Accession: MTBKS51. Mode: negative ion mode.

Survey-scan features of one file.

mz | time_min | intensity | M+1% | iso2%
112.988 | 10.54 | 5.1e0 | - | -
160.841 | 10.57 | 5.7e1 | - | -
186.852 | 10.57 | 6.1e0 | - | -
173.862 | 10.57 | 5.1e0 | - | -
134.893 | 10.60 | 2.5e1 | - | -
143.863 | 10.60 | 1.3e1 | - | -
160.840 | 10.62 | 4.9e1 | - | -
163.859 | 10.62 | 1.4e1 | - | -
179.844 | 10.62 | 1.2e1 | - | -
103.919 | 10.62 | 1.1e1 | - | -
135.896 | 10.62 | 7.1e0 | - | -
174.827 | 10.63 | 2.0e1 | - | -
318.721 | 10.63 | 7.3e0 | - | -
182.859 | 10.64 | 7.1e0 | - | -
112.984 | 10.64 | 5.1e0 | - | -
201.799 | 10.65 | 1.6e1 | - | -
127.870 | 10.65 | 3.6e1 | - | -
157.864 | 10.65 | 8.5e0 | - | -
114.934 | 10.65 | 7.1e0 | - | -
155.864 | 10.65 | 6.1e0 | - | -
178.969 | 10.66 | 6.9e0 | - | -
172.831 | 10.68 | 4.5e1 | - | -
179.838 | 10.68 | 7.1e0 | - | -
164.840 | 10.69 | 1.9e1 | - | -
136.872 | 10.69 | 1.1e1 | - | -
180.861 | 10.69 | 1.0e1 | - | -
162.983 | 10.69 | 7.1e0 | - | -
160.844 | 10.70 | 5.0e1 | - | -
118.992 | 10.70 | 9.1e0 | - | -
199.806 | 10.71 | 4.7e1 | - | -
125.929 | 10.71 | 7.1e0 | - | -
170.834 | 10.72 | 4.9e1 | - | -
178.974 | 10.72 | 7.8e0 | - | -
118.903 | 10.73 | 9.5e0 | - | -
122.894 | 10.73 | 8.1e0 | - | -
172.830 | 10.74 | 4.7e1 | - | -
216.851 | 10.74 | 1.0e1 | - | -
439.936 | 10.74 | 6.1e0 | - | -
199.802 | 10.75 | 4.7e1 | - | -
118.929 | 10.75 | 6.6e0 | - | -
